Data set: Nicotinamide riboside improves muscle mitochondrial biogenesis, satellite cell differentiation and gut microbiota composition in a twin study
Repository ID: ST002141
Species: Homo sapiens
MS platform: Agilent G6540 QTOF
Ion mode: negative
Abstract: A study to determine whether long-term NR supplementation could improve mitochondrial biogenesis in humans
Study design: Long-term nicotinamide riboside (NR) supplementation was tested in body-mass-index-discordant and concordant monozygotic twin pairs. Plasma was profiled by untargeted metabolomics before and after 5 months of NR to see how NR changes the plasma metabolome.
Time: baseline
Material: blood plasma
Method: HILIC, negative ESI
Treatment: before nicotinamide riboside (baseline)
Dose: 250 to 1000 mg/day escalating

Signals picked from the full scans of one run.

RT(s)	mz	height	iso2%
251	518.992	1.6e3	-
251	633.000	1.5e3	-
251	678.999	1.5e3	-
251	699.000	1.5e3	-
251	488.996	1.4e3	-
251	628.999	1.4e3	-
251	336.987	1.2e3	-
251	851.007	1.2e3	-
251	348.996	1.1e3	-
251	803.001	1.1e3	-
251	845.001	1.1e3	-
251	935.010	1.1e3	-
251	416.995	1.7e3	-
251	450.991	1.7e3	-
251	476.995	1.4e3	-
251	492.996	1.4e3	-
251	412.992	1.4e3	-
251	791.003	1.3e3	-
251	729.006	1.3e3	-
251	706.999	1.2e3	-
251	676.992	1.2e3	-
251	889.005	1.1e3	-
251	785.008	1.1e3	-
251	971.010	1.1e3	-
252	622.997	1.7e3	-
252	420.996	1.6e3	-
252	560.998	1.6e3	-
252	370.995	1.6e3	-
252	304.991	1.5e3	-
252	530.997	1.4e3	-
252	578.995	1.4e3	-
252	478.994	1.4e3	-
252	624.997	1.3e3	-
252	663.005	1.3e3	-
252	843.004	1.2e3	-
252	836.999	1.2e3	-
252	270.990	1.0e3	-
252	414.995	1.7e3	-
252	354.995	1.6e3	-
252	314.990	1.6e3	-
252	366.995	1.5e3	-
252	562.998	1.5e3	-
252	564.997	1.5e3	-
252	717.000	1.5e3	-
252	496.998	1.4e3	-
252	613.000	1.4e3	-
252	696.999	1.3e3	-
252	526.996	1.3e3	-
252	322.989	1.2e3	-
252	723.000	1.1e3	-
253	386.992	1.7e3	-
253	388.994	1.7e3	-
253	434.995	1.4e3	-
253	454.993	1.4e3	-
253	682.998	1.4e3	-
253	378.992	1.4e3	-
253	336.993	1.4e3	-
253	684.999	1.3e3	-
253	626.995	1.3e3	-
253	606.998	1.2e3	-
253	364.991	1.2e3	-
254	424.993	1.5e3	-
254	262.994	1.5e3	-
254	592.997	1.5e3	-
254	773.008	1.2e3	-
254	784.999	1.2e3	-
254	498.996	1.6e3	-
254	334.993	1.6e3	-
254	404.994	1.4e3	-
254	587.002	1.3e3	-
254	622.993	1.2e3	-
255	538.994	1.5e3	-
255	286.987	1.4e3	-
255	455.000	1.4e3	-
255	578.999	1.3e3	-
255	787.001	1.1e3	-
256	448.999	1.7e3	-
256	710.997	1.5e3	-
256	486.997	1.4e3	-
256	392.991	1.3e3	-
256	476.988	1.2e3	-
256	418.993	1.7e3	-
256	659.000	1.3e3	-
256	767.002	1.2e3	-
256	348.998	1.1e3	-
256	825.002	1.1e3	-
256	654.989	1.0e3	-
257	426.991	1.6e3	-
257	504.991	1.5e3	-
257	292.991	1.2e3	-
257	258.998	1.2e3	-
257	759.004	1.1e3	-
257	735.000	1.1e3	-
257	382.995	1.6e3	-
257	438.996	1.4e3	-
257	568.998	1.4e3	-
257	460.994	1.1e3	-
258	919.005	1.1e3	-
259	761.004	1.3e3	-
259	941.013	1.3e3	-
